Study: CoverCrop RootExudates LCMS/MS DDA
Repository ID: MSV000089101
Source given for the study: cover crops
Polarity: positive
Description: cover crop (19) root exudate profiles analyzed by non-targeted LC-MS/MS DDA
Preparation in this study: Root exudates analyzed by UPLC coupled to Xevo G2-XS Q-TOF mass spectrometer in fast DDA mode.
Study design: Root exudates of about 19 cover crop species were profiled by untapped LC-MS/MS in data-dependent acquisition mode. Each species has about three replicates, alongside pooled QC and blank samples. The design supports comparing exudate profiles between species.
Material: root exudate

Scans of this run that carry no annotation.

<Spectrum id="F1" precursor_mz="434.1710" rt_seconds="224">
<mass>105.068 127.056 129.107 142.077 163.069 177.134 248.018 261.046 362.079 393.202</mass>
<y>671 999 562 780 718 609 578 968 687 843</y>
</Spectrum>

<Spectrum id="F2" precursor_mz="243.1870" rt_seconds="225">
<mass>97.076 99.078 99.087 128.103 128.117 169.173 170.155 195.073 198.124 226.164</mass>
<y>109 105 104 105 153 109 999 151 159 113</y>
</Spectrum>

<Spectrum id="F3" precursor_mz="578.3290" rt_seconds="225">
<mass>221.119 262.060 283.110 315.035 414.073 415.105 433.115 435.166 560.162 561.314</mass>
<y>202 186 282 186 356 478 999 319 207 436</y>
</Spectrum>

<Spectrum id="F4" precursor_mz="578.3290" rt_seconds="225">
<mass>343.091 415.101 421.186 433.107 433.130 490.967 536.317 557.184 561.313 562.293</mass>
<y>248 420 420 999 736 305 413 248 464 420</y>
</Spectrum>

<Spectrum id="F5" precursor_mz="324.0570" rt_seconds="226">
<mass>93.080 101.027 139.041 165.077 189.113 193.085 278.085 306.078 307.159 307.192</mass>
<y>272 113 141 151 111 184 250 999 146 113</y>
</Spectrum>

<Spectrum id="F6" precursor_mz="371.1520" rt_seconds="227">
<mass>111.054 116.057 179.082 244.004 248.108 263.115 285.080 296.157 313.069 353.160</mass>
<y>573 460 426 494 471 426 483 561 527 999</y>
</Spectrum>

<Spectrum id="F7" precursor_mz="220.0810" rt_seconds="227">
<mass>115.053 116.054 120.080 121.045 140.049 142.063 142.072 179.123 192.100 203.122</mass>
<y>707 344 436 508 282 999 355 246 272 349</y>
</Spectrum>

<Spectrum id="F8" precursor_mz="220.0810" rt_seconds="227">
<mass>91.059 104.053 115.052 115.059 117.068 121.042 122.101 139.013 142.068 202.160</mass>
<y>338 379 999 267 278 394 389 278 742 273</y>
</Spectrum>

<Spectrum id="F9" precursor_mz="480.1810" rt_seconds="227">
<mass>140.109 237.093 254.153 319.176 362.134 366.236 436.228 439.182 462.266 463.221</mass>
<y>696 605 644 750 907 881 999 710 750 631</y>
</Spectrum>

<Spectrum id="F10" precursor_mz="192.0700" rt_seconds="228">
<mass>77.036 93.056 105.076 106.059 108.079 122.049 130.029 134.061 149.083 150.092</mass>
<y>212 353 149 157 323 193 188 221 383 999</y>
</Spectrum>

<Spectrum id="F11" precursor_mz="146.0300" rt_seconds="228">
<mass>90.045 91.053 101.038 101.047 102.042 106.077 116.061 128.049 128.058 129.053</mass>
<y>70 206 173 90 93 96 213 999 314 134</y>
</Spectrum>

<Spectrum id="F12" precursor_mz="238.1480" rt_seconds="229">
<mass>109.055 116.064 125.068 137.061 138.068 147.119 151.113 155.044 175.114 223.159</mass>
<y>90 179 149 999 147 95 262 83 156 73</y>
</Spectrum>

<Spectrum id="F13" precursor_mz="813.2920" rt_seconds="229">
<mass>205.090 398.079 451.204 452.196 485.176 609.088 777.306 777.332 805.328 813.291</mass>
<y>29 14 16 14 15 21 17 44 16 999</y>
</Spectrum>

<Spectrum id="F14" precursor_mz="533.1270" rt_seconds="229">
<mass>153.024 227.056 231.077 235.128 245.065 294.196 329.083 330.085 330.098 336.112</mass>
<y>149 416 96 143 233 97 999 125 92 105</y>
</Spectrum>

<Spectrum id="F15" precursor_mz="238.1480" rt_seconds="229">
<mass>109.053 119.088 135.081 137.059 137.067 137.129 151.111 178.093 193.137 223.159</mass>
<y>330 277 172 999 423 127 159 133 273 172</y>
</Spectrum>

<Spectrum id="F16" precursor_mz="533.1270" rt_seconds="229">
<mass>227.045 227.053 245.055 329.075 329.089 330.093 381.094 433.285 445.101 515.738</mass>
<y>151 266 188 309 999 209 188 170 236 173</y>
</Spectrum>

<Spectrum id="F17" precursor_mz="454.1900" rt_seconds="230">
<mass>112.110 139.043 148.059 181.107 220.038 266.104 346.106 388.192 409.094 436.191</mass>
<y>716 584 850 626 761 999 611 850 911 700</y>
</Spectrum>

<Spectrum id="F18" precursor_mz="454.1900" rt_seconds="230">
<mass>121.110 185.101 228.170 233.067 287.204 313.113 328.068 418.193 437.308 454.185</mass>
<y>969 492 524 603 699 667 524 572 619 999</y>
</Spectrum>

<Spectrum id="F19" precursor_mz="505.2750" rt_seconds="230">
<mass>133.088 154.100 176.076 185.065 223.055 326.035 328.132 408.237 437.238 443.209</mass>
<y>666 652 694 638 694 999 971 652 721 597</y>
</Spectrum>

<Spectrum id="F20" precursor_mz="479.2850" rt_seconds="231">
<mass>61.030 112.112 112.119 203.031 205.047 214.144 279.059 370.080 426.322 461.189</mass>
<y>740 518 505 851 999 518 555 555 616 543</y>
</Spectrum>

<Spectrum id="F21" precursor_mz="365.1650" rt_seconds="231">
<mass>129.104 149.065 155.079 159.117 190.090 225.047 227.129 232.118 262.157 264.148</mass>
<y>267 116 185 118 126 135 207 226 999 151</y>
</Spectrum>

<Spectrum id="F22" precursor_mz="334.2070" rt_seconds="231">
<mass>133.105 168.083 208.110 215.137 252.125 298.213 316.194 316.228 317.237 334.204</mass>
<y>117 140 150 115 369 553 115 999 250 130</y>
</Spectrum>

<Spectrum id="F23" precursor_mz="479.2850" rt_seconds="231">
<mass>127.049 146.027 203.034 212.012 232.158 249.038 264.056 381.202 397.211 462.289</mass>
<y>777 583 999 611 763 680 624 666 611 634</y>
</Spectrum>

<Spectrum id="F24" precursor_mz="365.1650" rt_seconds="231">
<mass>129.103 165.099 166.084 190.086 196.099 211.101 262.156 263.144 263.165 348.213</mass>
<y>146 193 139 170 162 284 999 183 282 91</y>
</Spectrum>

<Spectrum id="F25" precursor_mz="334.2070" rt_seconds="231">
<mass>135.047 217.078 270.230 298.216 298.232 299.211 316.219 316.234 317.223 317.232</mass>
<y>129 111 145 217 145 154 985 999 139 381</y>
</Spectrum>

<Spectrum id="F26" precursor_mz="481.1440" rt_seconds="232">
<mass>86.100 118.090 133.110 157.062 301.064 318.191 355.024 383.047 445.157 463.182</mass>
<y>725 709 870 677 596 805 628 999 532 580</y>
</Spectrum>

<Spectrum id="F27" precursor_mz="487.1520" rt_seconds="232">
<mass>153.065 193.072 268.136 279.100 358.046 424.249 429.166 430.165 447.160 478.010</mass>
<y>581 567 662 729 634 581 745 999 810 689</y>
</Spectrum>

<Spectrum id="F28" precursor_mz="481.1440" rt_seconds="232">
<mass>95.055 156.096 168.138 170.082 223.114 252.078 258.127 263.070 338.160 433.123</mass>
<y>999 386 386 564 376 534 346 366 326 485</y>
</Spectrum>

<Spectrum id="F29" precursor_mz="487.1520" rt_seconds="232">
<mass>193.083 203.146 227.111 296.108 315.103 345.026 390.279 399.193 429.170 469.124</mass>
<y>333 348 636 348 726 439 431 348 999 386</y>
</Spectrum>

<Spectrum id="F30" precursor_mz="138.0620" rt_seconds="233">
<mass>87.026 91.056 91.061 93.070 95.036 96.966 104.050 120.082 122.062 123.070</mass>
<y>144 249 117 141 93 174 136 273 999 219</y>
</Spectrum>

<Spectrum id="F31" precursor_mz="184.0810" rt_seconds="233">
<mass>142.081 154.070 155.076 156.079 156.087 167.075 168.083 169.090 181.090 182.098</mass>
<y>186 566 179 193 176 756 782 383 161 999</y>
</Spectrum>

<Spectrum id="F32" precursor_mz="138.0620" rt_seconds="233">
<mass>55.937 77.040 91.054 95.040 104.049 104.057 120.081 120.091 122.063 123.067</mass>
<y>189 218 102 73 154 72 183 87 999 159</y>
</Spectrum>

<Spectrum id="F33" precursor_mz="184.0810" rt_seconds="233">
<mass>84.965 98.961 143.091 154.066 156.082 167.067 167.080 168.080 168.089 182.097</mass>
<y>219 131 120 212 177 351 464 319 149 999</y>
</Spectrum>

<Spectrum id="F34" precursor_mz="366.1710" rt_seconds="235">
<mass>112.113 160.101 165.100 166.085 166.105 177.099 185.073 196.095 211.108 254.045</mass>
<y>215 80 999 657 107 70 67 166 553 63</y>
</Spectrum>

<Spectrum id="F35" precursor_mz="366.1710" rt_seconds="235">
<mass>112.113 165.102 166.079 177.106 196.094 196.102 211.080 211.109 349.081 349.173</mass>
<y>615 789 198 125 233 172 96 999 167 168</y>
</Spectrum>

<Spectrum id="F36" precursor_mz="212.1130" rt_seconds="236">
<mass>69.018 79.053 115.059 122.092 130.066 131.077 141.046 154.068 170.110 198.026</mass>
<y>51 69 105 98 999 64 68 99 124 68</y>
</Spectrum>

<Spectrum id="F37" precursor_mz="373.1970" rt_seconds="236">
<mass>114.086 114.092 114.098 153.079 228.153 228.165 239.088 239.172 267.071 338.279</mass>
<y>356 999 659 191 237 729 231 188 182 259</y>
</Spectrum>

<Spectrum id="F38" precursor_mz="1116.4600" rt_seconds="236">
<mass>499.139 837.221 1053.155 1097.755 1106.495 1109.758 1113.336 1113.441 1113.599 1116.475</mass>
<y>113 154 116 71 86 122 99 67 95 999</y>
</Spectrum>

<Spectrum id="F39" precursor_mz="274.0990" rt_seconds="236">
<mass>83.082 85.027 85.035 103.041 168.112 173.127 193.103 193.925 200.088 202.130</mass>
<y>781 459 620 723 999 720 586 517 517 551</y>
</Spectrum>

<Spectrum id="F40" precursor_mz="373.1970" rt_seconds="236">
<mass>114.092 124.040 134.088 149.036 164.142 195.085 203.077 211.148 228.159 329.188</mass>
<y>999 202 187 165 225 153 165 157 824 277</y>
</Spectrum>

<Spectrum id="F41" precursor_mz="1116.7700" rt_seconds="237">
<mass>977.252 1055.677 1073.243 1080.398 1106.433 1113.294 1113.584 1113.769 1114.274 1116.779</mass>
<y>35 27 31 41 31 28 31 34 33 999</y>
</Spectrum>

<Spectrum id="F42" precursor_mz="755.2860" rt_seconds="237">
<mass>109.031 302.155 412.244 438.220 502.086 526.148 542.255 568.203 747.410 755.292</mass>
<y>59 22 22 26 27 21 23 24 22 999</y>
</Spectrum>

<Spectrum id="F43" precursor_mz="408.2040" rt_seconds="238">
<mass>70.071 249.112 271.206 276.203 303.009 307.120 336.229 369.657 390.157 392.196</mass>
<y>523 708 487 535 618 583 999 630 487 702</y>
</Spectrum>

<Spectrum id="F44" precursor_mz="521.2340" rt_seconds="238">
<mass>137.059 175.117 194.128 262.188 308.088 373.090 394.247 441.162 467.081 503.169</mass>
<y>457 924 999 425 446 404 510 627 521 607</y>
</Spectrum>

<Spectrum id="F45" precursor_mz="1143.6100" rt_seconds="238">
<mass>507.368 1097.602 1108.160 1127.521 1133.426 1137.427 1140.947 1140.996 1141.270 1143.606</mass>
<y>116 202 121 172 189 102 129 243 108 999</y>
</Spectrum>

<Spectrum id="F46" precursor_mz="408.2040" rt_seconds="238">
<mass>115.049 135.076 151.082 214.058 285.155 287.317 334.023 334.153 363.138 390.236</mass>
<y>506 426 826 364 400 400 648 373 509 999</y>
</Spectrum>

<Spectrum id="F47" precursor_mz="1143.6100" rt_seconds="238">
<mass>769.680 1116.856 1132.699 1132.936 1133.262 1133.605 1137.401 1141.302 1141.806 1143.605</mass>
<y>188 179 193 208 333 217 208 999 376 918</y>
</Spectrum>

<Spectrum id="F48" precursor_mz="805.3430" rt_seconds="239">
<mass>231.178 342.141 544.204 605.624 673.286 708.082 744.275 790.146 796.911 805.348</mass>
<y>18 17 19 18 17 25 26 25 25 999</y>
</Spectrum>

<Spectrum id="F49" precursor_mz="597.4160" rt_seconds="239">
<mass>227.173 297.106 341.247 354.234 357.274 453.338 467.320 579.410 580.417 581.414</mass>
<y>653 320 225 302 230 512 738 312 999 276</y>
</Spectrum>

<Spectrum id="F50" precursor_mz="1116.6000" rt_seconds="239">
<mass>919.763 1053.634 1060.950 1070.594 1080.782 1097.883 1112.960 1113.776 1114.326 1116.605</mass>
<y>104 116 156 130 100 104 128 419 123 999</y>
</Spectrum>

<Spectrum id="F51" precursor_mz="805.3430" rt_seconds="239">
<mass>163.065 247.134 332.129 581.692 606.961 682.314 750.234 751.163 783.770 805.343</mass>
<y>42 24 29 44 32 32 39 27 27 999</y>
</Spectrum>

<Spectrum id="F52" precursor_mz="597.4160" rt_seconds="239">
<mass>199.078 241.163 357.272 357.289 453.347 468.313 579.417 580.406 580.424 581.409</mass>
<y>309 580 309 505 820 580 429 999 671 353</y>
</Spectrum>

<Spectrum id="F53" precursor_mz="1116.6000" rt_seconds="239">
<mass>668.181 769.196 863.098 872.324 933.927 1025.646 1100.612 1106.608 1114.314 1116.611</mass>
<y>84 87 94 104 94 84 145 89 127 999</y>
</Spectrum>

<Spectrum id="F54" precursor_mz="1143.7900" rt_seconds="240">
<mass>838.928 982.454 1095.718 1098.288 1100.420 1127.487 1133.286 1136.797 1138.787 1143.781</mass>
<y>49 42 45 70 179 115 148 67 48 999</y>
</Spectrum>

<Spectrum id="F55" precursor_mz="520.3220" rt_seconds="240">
<mass>112.084 127.051 149.138 205.067 282.160 358.260 371.073 474.113 477.306 503.272</mass>
<y>154 167 120 177 186 999 127 139 161 151</y>
</Spectrum>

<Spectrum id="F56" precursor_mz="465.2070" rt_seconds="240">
<mass>156.079 173.069 214.158 287.049 307.113 320.199 322.307 334.156 357.219 375.209</mass>
<y>866 733 711 711 977 821 733 999 755 755</y>
</Spectrum>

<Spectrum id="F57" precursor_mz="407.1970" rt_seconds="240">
<mass>79.054 88.047 148.064 213.083 277.153 280.194 283.018 309.200 336.235 391.217</mass>
<y>333 456 315 368 351 561 324 386 999 394</y>
</Spectrum>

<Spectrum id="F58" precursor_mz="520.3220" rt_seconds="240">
<mass>86.100 225.088 253.001 282.210 358.249 358.266 360.157 375.196 420.227 436.067</mass>
<y>317 310 310 339 649 999 476 368 548 324</y>
</Spectrum>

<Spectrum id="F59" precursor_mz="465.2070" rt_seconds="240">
<mass>69.077 116.074 221.135 227.118 319.070 336.235 425.194 448.265 448.309 456.340</mass>
<y>528 600 614 657 999 813 542 671 642 685</y>
</Spectrum>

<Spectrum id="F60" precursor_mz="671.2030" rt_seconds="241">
<mass>248.065 267.186 370.097 418.171 422.064 431.172 504.149 519.184 624.278 663.141</mass>
<y>606 589 820 696 589 767 731 749 731 999</y>
</Spectrum>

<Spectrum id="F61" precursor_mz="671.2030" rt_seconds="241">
<mass>100.115 166.019 525.166 543.714 637.274 643.812 646.181 654.110 655.191 658.789</mass>
<y>666 666 851 999 703 888 666 740 740 648</y>
</Spectrum>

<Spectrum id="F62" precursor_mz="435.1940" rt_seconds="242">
<mass>112.115 129.026 146.057 210.129 213.072 286.092 303.130 319.147 331.216 336.072</mass>
<y>446 504 471 396 396 380 396 628 999 438</y>
</Spectrum>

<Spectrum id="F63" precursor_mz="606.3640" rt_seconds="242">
<mass>156.144 161.072 284.091 431.062 441.188 445.097 492.366 505.258 539.435 540.627</mass>
<y>873 999 464 619 521 478 816 507 873 507</y>
</Spectrum>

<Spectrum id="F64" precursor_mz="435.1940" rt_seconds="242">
<mass>97.028 114.106 147.051 176.070 193.140 195.109 226.053 271.254 350.025 362.079</mass>
<y>197 999 243 204 210 381 217 256 322 243</y>
</Spectrum>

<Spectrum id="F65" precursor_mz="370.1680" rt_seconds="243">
<mass>111.048 128.070 195.124 231.075 252.089 268.046 285.132 289.167 329.192 341.168</mass>
<y>245 228 217 274 297 228 999 234 217 223</y>
</Spectrum>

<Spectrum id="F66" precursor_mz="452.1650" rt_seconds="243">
<mass>196.132 203.034 214.143 221.042 222.045 222.056 232.150 232.164 371.194 434.184</mass>
<y>135 999 269 905 144 100 289 121 110 165</y>
</Spectrum>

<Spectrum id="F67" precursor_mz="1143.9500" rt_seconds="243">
<mass>641.708 714.289 762.135 779.419 806.405 959.702 1007.505 1080.031 1141.578 1143.958</mass>
<y>28 97 54 31 46 52 40 50 54 999</y>
</Spectrum>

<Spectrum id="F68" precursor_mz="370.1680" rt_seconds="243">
<mass>83.089 114.092 154.049 207.014 221.032 251.077 265.025 285.147 304.043 353.183</mass>
<y>473 480 486 999 697 591 604 670 486 854</y>
</Spectrum>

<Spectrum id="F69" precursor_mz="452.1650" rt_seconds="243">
<mass>177.063 196.135 201.058 203.034 214.147 221.047 232.156 353.130 434.229 435.194</mass>
<y>46 95 63 563 88 999 344 45 44 80</y>
</Spectrum>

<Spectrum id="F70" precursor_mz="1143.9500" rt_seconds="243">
<mass>753.173 958.342 962.574 1076.816 1094.485 1096.859 1097.040 1140.346 1141.263 1143.943</mass>
<y>93 93 142 96 181 106 127 106 122 999</y>
</Spectrum>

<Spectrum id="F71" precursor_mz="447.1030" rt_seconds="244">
<mass>70.068 138.076 173.069 175.058 197.969 222.041 264.029 300.094 340.979 430.242</mass>
<y>607 476 999 963 726 464 512 512 416 678</y>
</Spectrum>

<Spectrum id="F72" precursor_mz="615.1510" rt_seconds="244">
<mass>244.155 323.109 347.130 353.085 382.117 431.064 431.149 450.145 527.196 543.140</mass>
<y>296 193 264 238 258 303 999 219 232 187</y>
</Spectrum>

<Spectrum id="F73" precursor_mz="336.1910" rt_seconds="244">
<mass>120.089 134.084 139.081 140.111 151.077 154.046 162.058 166.099 188.080 255.071</mass>
<y>593 649 547 690 593 999 812 524 607 579</y>
</Spectrum>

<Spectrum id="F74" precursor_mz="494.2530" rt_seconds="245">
<mass>86.100 125.095 175.155 230.081 230.963 252.174 375.113 394.289 479.198 494.249</mass>
<y>378 621 466 670 398 378 388 999 514 503</y>
</Spectrum>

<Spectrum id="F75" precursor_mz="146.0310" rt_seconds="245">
<mass>64.930 65.038 91.053 91.060 103.054 105.065 117.055 117.062 118.062 118.068</mass>
<y>86 110 791 999 99 78 310 396 260 819</y>
</Spectrum>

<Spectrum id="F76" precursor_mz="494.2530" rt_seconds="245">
<mass>221.061 253.107 351.209 364.177 404.142 407.203 420.303 436.177 459.296 476.289</mass>
<y>999 443 345 302 331 352 338 324 429 328</y>
</Spectrum>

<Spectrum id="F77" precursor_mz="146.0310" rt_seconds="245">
<mass>91.054 91.059 92.062 106.069 106.082 117.059 118.063 119.087 129.070 131.073</mass>
<y>999 413 187 29 33 384 231 64 37 66</y>
</Spectrum>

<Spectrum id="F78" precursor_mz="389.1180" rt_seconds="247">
<mass>114.099 115.058 160.084 201.013 247.086 275.126 285.178 334.108 345.173 349.116</mass>
<y>510 572 999 666 624 791 541 583 578 604</y>
</Spectrum>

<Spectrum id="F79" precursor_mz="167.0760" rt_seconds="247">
<mass>77.044 79.054 81.071 84.961 106.068 107.085 121.023 127.053 127.059 149.025</mass>
<y>118 125 124 999 111 120 75 215 86 90</y>
</Spectrum>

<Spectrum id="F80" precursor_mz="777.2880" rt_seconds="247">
<mass>81.035 141.074 257.854 511.104 553.813 576.815 646.057 739.023 746.255 757.723</mass>
<y>402 425 356 310 471 322 551 356 379 999</y>
</Spectrum>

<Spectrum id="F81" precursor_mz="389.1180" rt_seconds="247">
<mass>112.076 230.086 233.133 241.152 259.021 275.113 311.068 349.114 372.213 373.199</mass>
<y>825 770 703 689 865 921 852 960 999 879</y>
</Spectrum>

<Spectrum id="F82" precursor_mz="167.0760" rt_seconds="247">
<mass>79.056 84.960 91.056 93.067 101.041 105.071 109.069 139.056 152.065 167.073</mass>
<y>249 999 129 111 115 234 127 105 109 286</y>
</Spectrum>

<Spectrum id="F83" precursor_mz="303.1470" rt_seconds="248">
<mass>147.045 147.054 162.017 170.068 208.026 258.189 259.109 269.142 286.067 286.088</mass>
<y>957 999 707 583 583 583 569 874 610 652</y>
</Spectrum>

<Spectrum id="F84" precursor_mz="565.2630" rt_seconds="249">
<mass>263.143 293.077 307.106 365.283 365.297 464.254 465.308 466.308 521.345 548.261</mass>
<y>202 249 346 213 273 192 999 304 189 421</y>
</Spectrum>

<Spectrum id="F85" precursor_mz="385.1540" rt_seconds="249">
<mass>195.109 203.143 204.159 221.158 271.118 289.180 293.065 367.084 368.176 385.152</mass>
<y>328 654 454 340 347 747 347 999 372 347</y>
</Spectrum>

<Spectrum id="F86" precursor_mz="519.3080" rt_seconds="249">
<mass>112.112 145.104 267.184 465.304 483.296 483.313 484.316 501.317 501.343 519.311</mass>
<y>330 398 226 307 287 999 563 694 351 248</y>
</Spectrum>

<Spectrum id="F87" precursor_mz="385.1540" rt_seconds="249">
<mass>107.095 182.043 203.146 221.150 232.120 288.177 289.174 301.108 305.186 307.189</mass>
<y>491 352 540 999 491 483 655 368 426 352</y>
</Spectrum>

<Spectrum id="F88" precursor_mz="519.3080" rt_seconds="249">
<mass>133.094 207.075 465.306 483.314 484.317 501.315 501.336 502.303 502.321 519.303</mass>
<y>188 240 260 999 151 301 460 178 141 561</y>
</Spectrum>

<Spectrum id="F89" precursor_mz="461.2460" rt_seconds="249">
<mass>167.069 252.101 350.134 351.650 413.241 424.211 443.198 443.223 444.275 452.757</mass>
<y>487 999 621 707 451 707 487 890 597 719</y>
</Spectrum>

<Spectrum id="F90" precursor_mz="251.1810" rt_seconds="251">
<mass>83.090 107.081 108.081 134.094 134.103 149.029 151.122 169.135 177.094 178.096</mass>
<y>87 119 172 341 319 291 146 999 85 90</y>
</Spectrum>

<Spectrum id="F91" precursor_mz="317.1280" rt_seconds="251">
<mass>125.100 135.082 169.064 219.148 241.150 245.075 245.137 259.149 277.134 300.203</mass>
<y>459 694 512 459 523 544 999 619 552 878</y>
</Spectrum>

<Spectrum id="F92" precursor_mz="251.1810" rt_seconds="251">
<mass>83.090 91.053 105.070 110.094 119.074 125.028 134.094 161.124 169.133 174.131</mass>
<y>90 167 117 141 90 90 281 92 999 107</y>
</Spectrum>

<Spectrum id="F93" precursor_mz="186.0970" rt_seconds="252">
<mass>154.070 156.078 157.088 170.098 171.105 172.108</mass>
<y>29 36 21 110 999 99</y>
</Spectrum>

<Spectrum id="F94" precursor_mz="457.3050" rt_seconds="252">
<mass>147.119 175.150 196.112 201.127 205.156 217.155 219.143 223.163 235.071 439.266</mass>
<y>473 420 470 342 399 542 999 445 463 435</y>
</Spectrum>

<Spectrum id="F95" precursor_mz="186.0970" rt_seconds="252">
<mass>130.079 156.084 170.090 170.101 171.104 172.109</mass>
<y>24 26 29 73 999 121</y>
</Spectrum>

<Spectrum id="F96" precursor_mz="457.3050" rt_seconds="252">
<mass>129.079 145.100 165.082 175.146 215.142 223.167 394.325 422.249 440.142 440.257</mass>
<y>486 495 672 999 672 645 592 725 919 495</y>
</Spectrum>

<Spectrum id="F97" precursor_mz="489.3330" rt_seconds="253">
<mass>145.100 161.138 205.160 223.177 257.191 413.306 417.328 423.331 453.341 471.348</mass>
<y>324 265 815 414 294 650 211 208 560 999</y>
</Spectrum>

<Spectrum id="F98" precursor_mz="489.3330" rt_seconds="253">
<mass>125.106 147.132 199.149 223.166 362.211 414.303 441.342 445.329 471.346 489.329</mass>
<y>218 185 248 290 215 224 228 256 999 263</y>
</Spectrum>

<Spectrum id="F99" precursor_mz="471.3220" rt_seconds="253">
<mass>70.068 205.167 211.152 215.141 273.219 309.062 413.303 436.074 454.229 454.339</mass>
<y>616 999 484 588 486 411 607 411 420 496</y>
</Spectrum>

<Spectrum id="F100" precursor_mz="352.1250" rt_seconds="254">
<mass>79.064 126.053 126.095 143.096 153.073 209.159 210.163 243.036 243.184 311.181</mass>
<y>754 382 456 382 348 406 456 456 365 999</y>
</Spectrum>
